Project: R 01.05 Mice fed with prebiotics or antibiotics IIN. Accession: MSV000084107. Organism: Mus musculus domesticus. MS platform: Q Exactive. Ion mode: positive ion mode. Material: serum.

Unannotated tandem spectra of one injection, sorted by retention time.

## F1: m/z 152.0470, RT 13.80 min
|Mass|rel_int (%)|
|-----|-----|
|79.000|7|
|88.005|71|
|97.010|27|
|100.015|8|
|111.021|100|
|113.964|5|
|115.964|50|
|116.973|8|
|133.975|19|
|138.980|13|

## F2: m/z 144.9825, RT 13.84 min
|Mass|rel_int (%)|
|-----|-----|
|62.930|62|
|103.956|14|
|121.967|100|
|144.982|28|

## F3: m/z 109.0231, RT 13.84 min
|Mass|rel_int (%)|
|-----|-----|
|68.050|60|
|72.938|100|
|86.007|65|
|92.056|47|

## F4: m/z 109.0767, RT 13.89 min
|Mass|rel_int (%)|
|-----|-----|
|68.050|7|
|72.938|4|
|74.896|2|
|83.074|2|
|109.077|100|

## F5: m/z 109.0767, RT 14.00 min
|Mass|rel_int (%)|
|-----|-----|
|67.055|3|
|68.050|4|
|72.938|2|
|87.005|2|
|109.077|100|

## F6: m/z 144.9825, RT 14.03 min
|Mass|rel_int (%)|
|-----|-----|
|62.930|64|
|103.956|13|
|121.967|100|
|144.982|23|

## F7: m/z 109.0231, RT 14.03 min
|Mass|rel_int (%)|
|-----|-----|
|50.232|45|
|57.284|40|
|65.865|42|
|68.050|97|
|70.869|50|
|72.938|65|
|95.153|45|
|96.717|100|
|98.317|43|

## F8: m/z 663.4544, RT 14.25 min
|Mass|rel_int (%)|
|-----|-----|
|57.071|92|
|147.117|4|
|251.047|10|
|327.078|72|
|383.141|35|
|439.204|85|
|495.266|100|
|551.330|4|
|607.390|9|
|663.455|83|

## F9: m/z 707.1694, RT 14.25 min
|Mass|rel_int (%)|
|-----|-----|
|57.071|28|
|91.058|6|
|184.073|6|
|327.080|15|
|495.264|13|
|496.274|6|
|615.010|5|
|663.456|12|
|664.454|7|
|707.171|100|

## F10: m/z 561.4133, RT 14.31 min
|Mass|rel_int (%)|
|-----|-----|
|88.088|3|
|170.151|3|
|203.838|3|
|339.251|26|
|420.175|3|
|561.414|100|

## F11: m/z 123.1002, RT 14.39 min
|Mass|rel_int (%)|
|-----|-----|
|80.058|1|
|81.071|1|
|82.053|2|
|83.061|2|
|123.100|100|

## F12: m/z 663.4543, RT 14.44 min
|Mass|rel_int (%)|
|-----|-----|
|57.071|100|
|91.055|7|
|147.117|7|
|251.046|12|
|327.079|87|
|383.141|33|
|439.204|61|
|495.267|77|
|607.393|8|
|663.454|89|

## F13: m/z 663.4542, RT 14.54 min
|Mass|rel_int (%)|
|-----|-----|
|57.071|86|
|91.055|6|
|147.117|4|
|251.048|10|
|327.079|76|
|383.141|30|
|439.204|58|
|495.267|74|
|607.392|9|
|663.454|100|

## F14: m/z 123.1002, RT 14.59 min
|Mass|rel_int (%)|
|-----|-----|
|80.058|1|
|82.053|1|
|82.066|1|
|83.061|2|
|123.100|100|

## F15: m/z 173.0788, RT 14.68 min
|Mass|rel_int (%)|
|-----|-----|
|57.045|4|
|58.066|8|
|86.097|9|
|90.977|11|
|100.113|10|
|118.066|6|
|132.081|14|
|145.098|9|
|159.105|5|
|173.079|100|

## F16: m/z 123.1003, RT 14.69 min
|Mass|rel_int (%)|
|-----|-----|
|69.014|1|
|80.058|1|
|82.053|1|
|83.061|1|
|108.076|1|
|123.100|100|

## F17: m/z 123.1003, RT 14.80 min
|Mass|rel_int (%)|
|-----|-----|
|82.066|1|
|83.061|1|
|123.100|100|

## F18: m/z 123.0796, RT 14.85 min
|Mass|rel_int (%)|
|-----|-----|
|82.053|100|
|82.066|18|
|83.061|58|
|108.076|16|

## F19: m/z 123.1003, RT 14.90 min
|Mass|rel_int (%)|
|-----|-----|
|82.053|2|
|82.066|1|
|83.061|2|
|123.100|100|

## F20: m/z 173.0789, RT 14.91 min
|Mass|rel_int (%)|
|-----|-----|
|58.066|19|
|86.097|12|
|90.977|24|
|132.081|29|
|173.079|100|

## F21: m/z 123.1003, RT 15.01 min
|Mass|rel_int (%)|
|-----|-----|
|80.058|1|
|82.053|16|
|83.061|3|
|108.077|1|
|123.100|100|

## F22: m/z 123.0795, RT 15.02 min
|Mass|rel_int (%)|
|-----|-----|
|82.053|100|
|83.061|55|
|91.986|25|

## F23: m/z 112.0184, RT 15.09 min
|Mass|rel_int (%)|
|-----|-----|
|55.055|68|
|70.066|18|
|83.086|100|

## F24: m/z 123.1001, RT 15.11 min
|Mass|rel_int (%)|
|-----|-----|
|80.058|1|
|82.053|17|
|83.061|3|
|123.100|100|

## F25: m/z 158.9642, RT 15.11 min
|Mass|rel_int (%)|
|-----|-----|
|72.045|9|
|90.977|100|

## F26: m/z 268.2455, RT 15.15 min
|Mass|rel_int (%)|
|-----|-----|
|61.011|16|
|75.027|18|
|77.042|38|
|79.022|16|
|90.977|100|
|91.058|36|
|93.037|39|
|158.964|23|
|245.230|23|
|268.247|21|

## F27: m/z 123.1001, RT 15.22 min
|Mass|rel_int (%)|
|-----|-----|
|81.946|1|
|82.053|2|
|82.066|1|
|83.061|1|
|116.927|1|
|123.100|100|

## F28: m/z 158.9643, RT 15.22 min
|Mass|rel_int (%)|
|-----|-----|
|72.045|11|
|72.082|4|
|90.977|100|

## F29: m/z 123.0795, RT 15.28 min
|Mass|rel_int (%)|
|-----|-----|
|82.053|100|
|82.066|33|
|83.061|52|

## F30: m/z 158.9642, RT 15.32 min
|Mass|rel_int (%)|
|-----|-----|
|72.045|5|
|90.977|100|

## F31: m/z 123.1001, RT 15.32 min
|Mass|rel_int (%)|
|-----|-----|
|80.058|1|
|82.053|14|
|83.061|2|
|123.100|100|

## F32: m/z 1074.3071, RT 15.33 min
|Mass|rel_int (%)|
|-----|-----|
|69.059|9|
|73.048|35|
|91.058|100|
|114.074|26|
|167.056|11|
|225.043|14|
|283.031|9|
|285.011|19|
|299.062|18|
|371.100|12|

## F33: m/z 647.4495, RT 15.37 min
|Mass|rel_int (%)|
|-----|-----|
|95.087|5|
|164.921|16|
|232.907|6|
|249.110|15|
|294.202|5|
|355.366|4|
|575.567|4|
|594.417|4|
|600.731|5|
|647.448|100|

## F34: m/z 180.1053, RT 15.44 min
|Mass|rel_int (%)|
|-----|-----|
|57.936|2|
|60.082|32|
|78.985|2|
|96.996|36|
|104.850|2|
|110.940|2|
|116.972|8|
|120.011|6|
|139.988|6|
|180.105|100|

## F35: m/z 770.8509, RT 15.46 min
|Mass|rel_int (%)|
|-----|-----|
|90.977|100|
|158.964|33|
|226.952|48|
|430.913|5|
|498.901|11|
|566.888|6|
|634.875|6|

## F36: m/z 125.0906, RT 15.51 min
|Mass|rel_int (%)|
|-----|-----|
|69.027|10|
|74.067|6|
|100.978|6|
|125.091|100|

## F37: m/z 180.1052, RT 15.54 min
|Mass|rel_int (%)|
|-----|-----|
|57.936|32|
|60.082|32|
|96.996|34|
|98.962|12|
|116.972|100|
|120.012|6|
|139.988|65|
|148.962|7|
|180.105|97|

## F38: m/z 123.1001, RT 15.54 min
|Mass|rel_int (%)|
|-----|-----|
|80.058|1|
|82.066|1|
|83.061|2|
|123.100|100|

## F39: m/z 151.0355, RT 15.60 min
|Mass|rel_int (%)|
|-----|-----|
|88.005|58|
|97.010|35|
|111.021|64|
|112.967|10|
|113.964|22|
|115.964|100|
|116.972|16|
|128.019|17|
|133.975|32|
|138.980|26|

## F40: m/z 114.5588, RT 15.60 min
|Mass|rel_int (%)|
|-----|-----|
|68.050|19|
|80.932|27|
|81.997|22|
|87.892|17|
|91.002|100|
|92.000|31|
|100.025|19|
|101.006|20|

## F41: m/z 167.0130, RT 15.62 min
|Mass|rel_int (%)|
|-----|-----|
|67.936|20|
|83.930|11|
|84.938|32|
|84.960|100|
|102.949|35|
|102.971|15|
|125.964|55|
|140.951|17|
|140.975|13|
|143.966|16|

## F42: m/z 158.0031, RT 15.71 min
|Mass|rel_int (%)|
|-----|-----|
|55.935|37|
|78.998|18|
|97.008|66|
|106.992|54|
|117.960|8|
|120.024|9|
|125.003|100|
|128.951|11|
|130.008|12|
|148.019|17|

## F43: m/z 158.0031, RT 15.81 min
|Mass|rel_int (%)|
|-----|-----|
|55.935|52|
|72.938|8|
|78.998|18|
|97.008|70|
|106.992|47|
|125.003|100|
|128.951|13|
|130.008|8|
|146.962|8|
|148.019|10|

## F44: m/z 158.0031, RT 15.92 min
|Mass|rel_int (%)|
|-----|-----|
|55.935|67|
|72.938|12|
|78.998|17|
|97.008|67|
|106.992|48|
|125.003|100|
|128.951|15|
|135.946|10|
|146.961|13|
|148.019|9|

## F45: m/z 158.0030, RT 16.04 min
|Mass|rel_int (%)|
|-----|-----|
|55.935|80|
|72.938|14|
|78.998|14|
|90.948|9|
|97.008|67|
|106.992|47|
|125.003|100|
|128.951|23|
|135.945|12|
|146.962|15|

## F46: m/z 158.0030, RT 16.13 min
|Mass|rel_int (%)|
|-----|-----|
|55.935|81|
|72.938|14|
|78.998|14|
|97.008|64|
|106.992|48|
|125.003|100|
|128.951|22|
|135.946|12|
|146.962|15|
|153.956|7|

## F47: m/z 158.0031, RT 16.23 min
|Mass|rel_int (%)|
|-----|-----|
|55.935|85|
|72.938|14|
|78.998|16|
|90.948|10|
|97.008|67|
|106.992|48|
|125.003|100|
|128.951|24|
|135.946|13|
|146.961|15|

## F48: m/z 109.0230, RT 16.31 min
|Mass|rel_int (%)|
|-----|-----|
|55.935|15|
|67.055|10|
|70.943|23|
|72.938|58|
|86.007|45|
|87.005|100|
|88.953|7|
|90.948|24|
|95.012|7|
|96.010|9|

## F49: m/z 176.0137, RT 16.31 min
|Mass|rel_int (%)|
|-----|-----|
|55.935|48|
|78.998|11|
|97.008|48|
|106.992|50|
|125.003|100|
|128.951|34|
|135.946|16|
|146.962|21|
|158.003|28|
|176.014|13|

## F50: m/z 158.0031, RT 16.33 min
|Mass|rel_int (%)|
|-----|-----|
|55.935|75|
|72.938|14|
|78.998|15|
|97.008|62|
|106.992|45|
|125.003|100|
|128.951|24|
|135.946|13|
|146.962|16|
|153.956|9|

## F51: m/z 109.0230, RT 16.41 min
|Mass|rel_int (%)|
|-----|-----|
|53.940|8|
|55.935|15|
|67.055|11|
|70.943|19|
|72.938|45|
|78.000|8|
|86.007|35|
|87.005|100|
|90.948|27|
|96.010|13|

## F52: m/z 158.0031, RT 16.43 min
|Mass|rel_int (%)|
|-----|-----|
|55.935|69|
|72.938|11|
|78.998|16|
|97.008|65|
|106.992|46|
|111.969|12|
|125.003|100|
|128.951|21|
|135.946|10|
|146.962|16|

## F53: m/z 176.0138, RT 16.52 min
|Mass|rel_int (%)|
|-----|-----|
|55.935|45|
|78.998|8|
|97.008|44|
|106.992|48|
|125.003|100|
|128.951|27|
|135.946|12|
|146.962|22|
|158.003|23|
|176.014|11|

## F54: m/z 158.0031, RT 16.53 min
|Mass|rel_int (%)|
|-----|-----|
|55.935|61|
|72.938|11|
|78.998|15|
|97.008|66|
|106.992|48|
|111.969|12|
|125.003|100|
|128.951|17|
|135.946|10|
|146.961|13|

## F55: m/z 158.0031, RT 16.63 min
|Mass|rel_int (%)|
|-----|-----|
|55.935|52|
|72.938|10|
|78.998|14|
|97.008|60|
|106.992|42|
|111.969|10|
|125.003|100|
|128.951|15|
|135.945|8|
|146.961|9|

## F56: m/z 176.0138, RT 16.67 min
|Mass|rel_int (%)|
|-----|-----|
|55.935|54|
|78.998|13|
|97.008|50|
|106.992|49|
|125.003|100|
|128.951|34|
|135.946|17|
|146.962|25|
|158.003|26|
|176.014|13|

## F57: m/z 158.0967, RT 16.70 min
|Mass|rel_int (%)|
|-----|-----|
|55.935|73|
|72.938|11|
|97.008|62|
|106.992|47|
|111.969|13|
|125.003|100|
|128.951|23|
|135.946|12|
|146.962|17|
|158.097|45|

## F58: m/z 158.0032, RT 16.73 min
|Mass|rel_int (%)|
|-----|-----|
|55.935|59|
|72.938|11|
|78.998|13|
|97.008|61|
|106.992|46|
|111.969|13|
|125.003|100|
|128.951|17|
|135.946|11|
|146.962|11|

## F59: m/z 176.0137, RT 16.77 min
|Mass|rel_int (%)|
|-----|-----|
|55.935|52|
|72.938|9|
|97.008|51|
|106.992|47|
|125.003|100|
|128.951|33|
|135.945|18|
|146.962|25|
|158.003|28|
|176.014|11|

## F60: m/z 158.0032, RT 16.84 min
|Mass|rel_int (%)|
|-----|-----|
|55.935|53|
|70.943|11|
|72.938|8|
|78.998|14|
|97.008|68|
|106.992|46|
|111.969|14|
|125.003|100|
|128.951|17|
|146.962|12|

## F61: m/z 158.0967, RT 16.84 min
|Mass|rel_int (%)|
|-----|-----|
|55.935|74|
|72.938|15|
|97.008|62|
|106.992|45|
|111.969|14|
|125.003|100|
|128.951|22|
|135.946|13|
|146.961|15|
|158.097|49|

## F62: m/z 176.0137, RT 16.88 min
|Mass|rel_int (%)|
|-----|-----|
|55.935|39|
|78.998|9|
|97.008|43|
|106.992|43|
|125.003|100|
|128.951|29|
|135.946|14|
|146.961|22|
|158.003|26|
|176.014|14|

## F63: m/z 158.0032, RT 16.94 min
|Mass|rel_int (%)|
|-----|-----|
|55.935|51|
|70.943|9|
|78.998|13|
|97.008|64|
|106.993|42|
|111.969|16|
|125.003|100|
|128.951|15|
|135.945|8|
|146.962|10|

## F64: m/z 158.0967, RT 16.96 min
|Mass|rel_int (%)|
|-----|-----|
|55.935|67|
|78.998|13|
|97.008|64|
|106.992|47|
|111.969|15|
|125.003|100|
|128.951|22|
|135.946|14|
|146.962|17|
|158.097|50|

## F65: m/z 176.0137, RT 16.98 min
|Mass|rel_int (%)|
|-----|-----|
|55.935|46|
|78.998|10|
|97.008|37|
|106.992|46|
|125.003|100|
|128.951|29|
|135.946|14|
|146.962|19|
|158.003|25|
|176.013|11|

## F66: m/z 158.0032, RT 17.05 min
|Mass|rel_int (%)|
|-----|-----|
|55.935|48|
|70.943|10|
|72.938|10|
|78.998|14|
|97.008|64|
|106.992|53|
|111.969|17|
|125.003|100|
|128.951|16|
|146.962|13|

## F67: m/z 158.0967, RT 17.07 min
|Mass|rel_int (%)|
|-----|-----|
|55.935|71|
|78.998|14|
|97.008|61|
|106.992|44|
|111.969|15|
|125.003|100|
|128.951|20|
|135.946|12|
|146.962|16|
|158.097|47|

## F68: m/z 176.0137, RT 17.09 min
|Mass|rel_int (%)|
|-----|-----|
|55.935|47|
|97.008|42|
|106.992|43|
|125.003|100|
|128.951|32|
|135.945|16|
|146.962|22|
|153.956|10|
|158.003|25|
|176.014|12|

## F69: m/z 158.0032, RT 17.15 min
|Mass|rel_int (%)|
|-----|-----|
|55.935|45|
|70.943|9|
|78.998|16|
|97.008|59|
|106.992|40|
|111.969|19|
|125.003|100|
|128.951|15|
|135.945|8|
|146.961|9|

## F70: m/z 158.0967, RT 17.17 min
|Mass|rel_int (%)|
|-----|-----|
|55.935|68|
|72.938|13|
|78.998|13|
|97.008|63|
|106.992|47|
|111.969|15|
|125.003|100|
|128.951|20|
|146.962|16|
|158.097|52|

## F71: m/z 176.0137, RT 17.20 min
|Mass|rel_int (%)|
|-----|-----|
|55.935|40|
|97.008|44|
|106.992|42|
|125.003|100|
|128.951|27|
|135.945|14|
|146.962|21|
|153.956|9|
|158.003|24|
|176.014|13|

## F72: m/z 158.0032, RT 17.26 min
|Mass|rel_int (%)|
|-----|-----|
|55.935|45|
|70.943|11|
|72.938|7|
|78.998|12|
|97.008|65|
|106.992|47|
|111.969|18|
|125.003|100|
|128.951|15|
|146.962|11|

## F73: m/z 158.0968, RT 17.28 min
|Mass|rel_int (%)|
|-----|-----|
|55.935|67|
|72.938|12|
|97.008|60|
|106.992|44|
|111.969|17|
|125.003|100|
|128.951|21|
|135.946|13|
|146.961|15|
|158.097|48|

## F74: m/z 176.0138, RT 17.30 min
|Mass|rel_int (%)|
|-----|-----|
|55.935|46|
|97.008|43|
|106.992|45|
|125.003|100|
|128.951|29|
|135.946|15|
|146.961|18|
|153.956|10|
|158.003|25|
|176.014|12|

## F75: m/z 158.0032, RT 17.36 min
|Mass|rel_int (%)|
|-----|-----|
|55.935|51|
|70.943|11|
|72.938|9|
|78.998|14|
|97.008|63|
|106.992|49|
|111.969|19|
|125.003|100|
|128.951|11|
|146.962|10|

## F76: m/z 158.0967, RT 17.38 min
|Mass|rel_int (%)|
|-----|-----|
|55.935|68|
|78.998|14|
|97.008|64|
|106.992|46|
|111.969|19|
|125.003|100|
|128.951|20|
|135.946|12|
|146.962|15|
|158.097|52|

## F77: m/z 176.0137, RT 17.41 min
|Mass|rel_int (%)|
|-----|-----|
|55.935|40|
|78.998|10|
|97.008|43|
|106.992|43|
|125.003|100|
|128.951|26|
|135.946|14|
|146.961|21|
|158.003|24|
|176.014|11|

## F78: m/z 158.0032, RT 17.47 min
|Mass|rel_int (%)|
|-----|-----|
|55.935|47|
|70.943|10|
|78.998|14|
|97.008|62|
|106.992|46|
|111.969|17|
|125.003|100|
|128.951|15|
|135.946|9|
|146.961|10|

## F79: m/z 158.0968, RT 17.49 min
|Mass|rel_int (%)|
|-----|-----|
|55.935|64|
|72.938|12|
|78.998|12|
|97.008|62|
|106.992|46|
|111.969|20|
|125.003|100|
|128.951|18|
|146.962|15|
|158.097|55|

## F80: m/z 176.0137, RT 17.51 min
|Mass|rel_int (%)|
|-----|-----|
|55.935|46|
|78.998|11|
|97.008|53|
|106.992|46|
|125.003|100|
|128.951|31|
|135.946|17|
|146.962|24|
|158.003|24|
|176.014|14|

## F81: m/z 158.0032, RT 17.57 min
|Mass|rel_int (%)|
|-----|-----|
|55.935|50|
|70.943|10|
|78.998|14|
|97.008|64|
|106.993|47|
|111.969|19|
|125.003|100|
|128.951|14|
|129.979|8|
|146.962|9|

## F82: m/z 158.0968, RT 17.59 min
|Mass|rel_int (%)|
|-----|-----|
|55.935|63|
|70.943|12|
|78.998|13|
|97.008|62|
|106.992|43|
|111.969|18|
|125.003|100|
|128.951|18|
|146.962|12|
|158.097|54|

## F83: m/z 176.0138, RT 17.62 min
|Mass|rel_int (%)|
|-----|-----|
|55.935|43|
|78.998|9|
|97.008|44|
|106.992|46|
|125.003|100|
|128.951|24|
|135.946|12|
|146.962|21|
|158.003|22|
|176.014|13|

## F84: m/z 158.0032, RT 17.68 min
|Mass|rel_int (%)|
|-----|-----|
|55.935|41|
|70.943|10|
|72.938|7|
|78.998|13|
|97.008|63|
|106.992|45|
|111.969|18|
|125.003|100|
|128.951|11|
|146.962|8|

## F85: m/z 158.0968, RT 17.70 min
|Mass|rel_int (%)|
|-----|-----|
|55.935|59|
|72.938|11|
|78.998|13|
|97.008|63|
|106.993|45|
|111.969|17|
|125.003|100|
|128.951|17|
|146.962|11|
|158.097|50|

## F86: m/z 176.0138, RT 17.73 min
|Mass|rel_int (%)|
|-----|-----|
|55.935|44|
|78.998|9|
|97.008|45|
|106.992|46|
|125.003|100|
|128.951|27|
|135.946|11|
|146.962|19|
|158.003|25|
|176.013|11|

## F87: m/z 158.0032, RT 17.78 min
|Mass|rel_int (%)|
|-----|-----|
|55.935|38|
|70.943|9|
|78.998|13|
|97.008|57|
|106.992|42|
|111.969|17|
|125.003|100|
|128.951|11|
|135.946|7|
|146.962|9|

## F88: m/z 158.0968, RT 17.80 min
|Mass|rel_int (%)|
|-----|-----|
|55.935|58|
|78.998|13|
|97.008|61|
|106.992|46|
|111.969|16|
|125.003|100|
|128.951|18|
|135.945|10|
|146.962|14|
|158.097|50|

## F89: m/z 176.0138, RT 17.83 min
|Mass|rel_int (%)|
|-----|-----|
|55.935|43|
|78.998|10|
|97.008|48|
|106.992|46|
|125.003|100|
|128.951|23|
|135.945|15|
|146.962|18|
|158.003|27|
|176.014|14|

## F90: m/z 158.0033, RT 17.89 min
|Mass|rel_int (%)|
|-----|-----|
|55.935|34|
|70.943|9|
|78.998|11|
|97.008|64|
|106.993|44|
|111.969|14|
|125.003|100|
|128.951|11|
|135.946|8|
|146.962|8|

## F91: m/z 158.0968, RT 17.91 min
|Mass|rel_int (%)|
|-----|-----|
|55.935|56|
|72.938|10|
|78.998|12|
|97.008|64|
|106.992|43|
|111.969|13|
|125.003|100|
|128.951|17|
|146.962|12|
|158.097|51|

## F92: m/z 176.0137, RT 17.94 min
|Mass|rel_int (%)|
|-----|-----|
|55.935|33|
|78.998|10|
|97.008|47|
|106.992|44|
|125.003|100|
|128.951|22|
|135.946|11|
|146.961|16|
|158.003|25|
|176.013|13|

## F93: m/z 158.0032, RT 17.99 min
|Mass|rel_int (%)|
|-----|-----|
|55.935|37|
|70.943|8|
|72.938|7|
|78.998|14|
|97.008|61|
|106.992|46|
|111.969|12|
|125.003|100|
|128.951|10|
|146.962|7|
